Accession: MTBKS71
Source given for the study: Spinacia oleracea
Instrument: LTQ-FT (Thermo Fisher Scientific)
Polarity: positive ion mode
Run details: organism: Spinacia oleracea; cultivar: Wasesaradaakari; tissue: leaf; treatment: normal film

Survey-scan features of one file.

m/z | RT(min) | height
425.271 | 33.75 | 1.2e4
460.707 | 33.75 | 9.2e3
691.078 | 33.79 | 2.1e4
614.288 | 33.79 | 2.0e4
552.860 | 33.79 | 1.6e4
394.907 | 33.79 | 1.4e4
425.282 | 33.79 | 1.2e4
308.001 | 33.85 | 1.6e4
921.423 | 33.85 | 1.2e4
304.640 | 33.85 | 9.8e3
502.599 | 33.85 | 9.1e3
507.273 | 33.88 | 2.0e4
551.353 | 33.91 | 1.5e4
381.036 | 33.91 | 1.3e4
691.042 | 34.01 | 1.5e4
614.262 | 34.01 | 1.4e4
614.248 | 34.04 | 1.4e4
789.749 | 34.04 | 1.2e4
502.571 | 34.04 | 8.8e3
691.054 | 34.10 | 1.8e4
541.282 | 34.13 | 2.1e4
821.418 | 34.13 | 2.0e4
691.026 | 34.13 | 1.4e4
551.854 | 34.13 | 1.2e4
856.455 | 34.13 | 9.1e3
839.429 | 34.13 | 8.9e3
460.700 | 34.19 | 8.9e3
470.358 | 34.23 | 8.8e3
361.092 | 34.26 | 2.7e4
691.069 | 34.26 | 1.8e4
614.285 | 34.26 | 1.7e4
599.411 | 34.26 | 1.5e4
552.857 | 34.26 | 1.3e4
789.789 | 34.26 | 1.3e4
394.901 | 34.26 | 1.1e4
1105.680 | 34.26 | 1.1e4
425.275 | 34.26 | 1.1e4
460.716 | 34.26 | 9.5e3
345.061 | 34.32 | 1.1e4
502.614 | 34.32 | 9.8e3
236.184 | 34.35 | 2.6e4
1276.673 | 34.35 | 2.2e4
913.480 | 34.35 | 1.5e4
552.869 | 34.35 | 1.4e4
1276.421 | 34.35 | 1.1e4
1382.116 | 34.35 | 1.1e4
394.907 | 34.35 | 9.6e3
460.722 | 34.35 | 9.2e3
552.880 | 34.35 | 9.1e3
1022.140 | 34.35 | 9.0e3
691.082 | 34.39 | 1.9e4
614.296 | 34.39 | 1.9e4
789.805 | 34.39 | 1.5e4
921.432 | 34.39 | 1.2e4
1289.172 | 34.39 | 1.1e4
502.608 | 34.39 | 9.9e3
460.727 | 34.39 | 9.9e3
425.287 | 34.39 | 9.1e3
394.910 | 34.42 | 9.7e3
448.247 | 34.45 | 1.9e4
308.001 | 34.45 | 1.3e4
614.280 | 34.45 | 1.1e4
789.781 | 34.45 | 9.9e3
691.052 | 34.51 | 2.0e4
614.271 | 34.51 | 1.9e4
552.845 | 34.51 | 1.5e4
460.708 | 34.51 | 9.1e3
425.268 | 34.54 | 1.1e4
839.372 | 34.57 | 1.9e4
789.769 | 34.61 | 1.3e4
502.587 | 34.61 | 1.2e4
460.702 | 34.61 | 1.1e4
921.390 | 34.61 | 9.8e3
304.640 | 34.61 | 9.4e3
350.117 | 34.64 | 3.1e4
236.184 | 34.64 | 2.6e4
460.696 | 34.64 | 1.3e4
394.889 | 34.64 | 1.2e4
541.282 | 34.67 | 2.2e4
840.375 | 34.67 | 9.4e3
789.750 | 34.70 | 1.6e4
651.136 | 34.70 | 1.3e4
921.369 | 34.70 | 1.1e4
839.429 | 34.73 | 3.2e4
691.030 | 34.73 | 1.9e4
614.249 | 34.73 | 1.8e4
856.456 | 34.73 | 1.5e4
842.419 | 34.73 | 1.3e4
502.570 | 34.73 | 1.2e4
1382.024 | 34.73 | 1.1e4
394.878 | 34.73 | 1.1e4
425.253 | 34.73 | 1.0e4
460.690 | 34.73 | 9.3e3
552.824 | 34.80 | 9.2e3
789.737 | 34.80 | 8.6e3
614.235 | 34.83 | 1.5e4
691.014 | 34.83 | 1.5e4
502.559 | 34.83 | 8.8e3
394.883 | 34.86 | 1.1e4
541.616 | 34.86 | 9.0e3
614.258 | 34.90 | 1.8e4
552.837 | 34.90 | 1.6e4
502.578 | 34.90 | 1.2e4
1105.646 | 34.90 | 9.9e3
304.640 | 34.90 | 9.4e3
382.030 | 34.90 | 9.3e3
1237.692 | 34.93 | 2.3e4
336.290 | 34.96 | 1.7e4
394.897 | 35.00 | 1.1e4
921.412 | 35.00 | 9.7e3
502.592 | 35.03 | 9.3e3
308.001 | 35.06 | 1.8e4
394.894 | 35.06 | 1.0e4
309.998 | 35.09 | 1.5e4
691.075 | 35.09 | 1.0e4
789.794 | 35.09 | 1.0e4
552.862 | 35.09 | 9.5e3
236.184 | 35.15 | 2.2e4
681.147 | 35.15 | 1.3e4
614.266 | 35.25 | 2.0e4
552.844 | 35.28 | 1.6e4
502.586 | 35.28 | 1.4e4
394.891 | 35.28 | 1.3e4
460.706 | 35.28 | 1.2e4
350.117 | 35.31 | 2.6e4
691.052 | 35.31 | 2.1e4
1382.046 | 35.31 | 1.2e4
425.263 | 35.31 | 1.2e4
368.564 | 35.31 | 9.3e3
691.039 | 35.38 | 2.1e4
394.884 | 35.38 | 1.4e4
502.577 | 35.38 | 1.2e4
500.278 | 35.38 | 8.7e3
304.640 | 35.41 | 9.8e3
308.001 | 35.44 | 1.8e4
1105.662 | 35.44 | 1.2e4
425.268 | 35.44 | 1.2e4
490.294 | 35.50 | 3.2e4
617.421 | 35.50 | 1.9e4
552.871 | 35.54 | 1.6e4
1105.712 | 35.54 | 1.3e4
502.611 | 35.54 | 1.2e4
691.062 | 35.57 | 1.8e4
614.284 | 35.57 | 1.7e4
789.782 | 35.57 | 1.5e4
552.857 | 35.57 | 1.3e4
921.407 | 35.57 | 1.0e4
460.717 | 35.57 | 1.0e4
425.277 | 35.57 | 1.0e4
394.901 | 35.57 | 9.5e3
502.598 | 35.57 | 9.1e3
541.282 | 35.60 | 2.5e4
651.360 | 35.60 | 1.0e4
308.001 | 35.63 | 1.5e4
691.051 | 35.66 | 1.6e4
425.268 | 35.66 | 1.0e4
1141.661 | 35.73 | 1.1e4
309.998 | 35.76 | 1.8e4
308.001 | 35.76 | 1.3e4
502.604 | 35.76 | 1.1e4
921.420 | 35.76 | 8.6e3
425.282 | 35.79 | 1.1e4
395.243 | 35.82 | 1.1e4
304.640 | 35.82 | 9.3e3
914.511 | 35.95 | 1.3e4
439.357 | 35.95 | 1.2e4
812.419 | 35.98 | 1.3e4
308.001 | 36.01 | 1.8e4
309.998 | 36.01 | 1.5e4
1456.002 | 36.01 | 8.9e3
614.276 | 36.05 | 2.0e4
552.850 | 36.05 | 1.7e4
1125.079 | 36.05 | 1.4e4
921.402 | 36.05 | 1.1e4
541.282 | 36.08 | 2.7e4
1461.433 | 36.08 | 1.1e4
1124.830 | 36.08 | 1.0e4
614.315 | 36.12 | 9.8e3
617.421 | 36.15 | 1.8e4
394.901 | 36.15 | 1.1e4
541.616 | 36.18 | 1.0e4
614.271 | 36.21 | 1.8e4
425.271 | 36.21 | 1.3e4
460.707 | 36.21 | 1.1e4
691.049 | 36.25 | 1.4e4
378.030 | 36.25 | 8.9e3
225.796 | 36.28 | 1.5e4
382.030 | 36.28 | 9.7e3
691.080 | 36.31 | 3.2e4
614.297 | 36.31 | 3.2e4
699.358 | 36.31 | 2.7e4
552.869 | 36.31 | 2.5e4
425.287 | 36.31 | 1.9e4
736.413 | 36.31 | 1.9e4
460.731 | 36.31 | 1.8e4
308.001 | 36.31 | 1.8e4
394.910 | 36.31 | 1.7e4
502.610 | 36.31 | 1.7e4
1382.122 | 36.31 | 1.6e4
1105.710 | 36.31 | 1.6e4
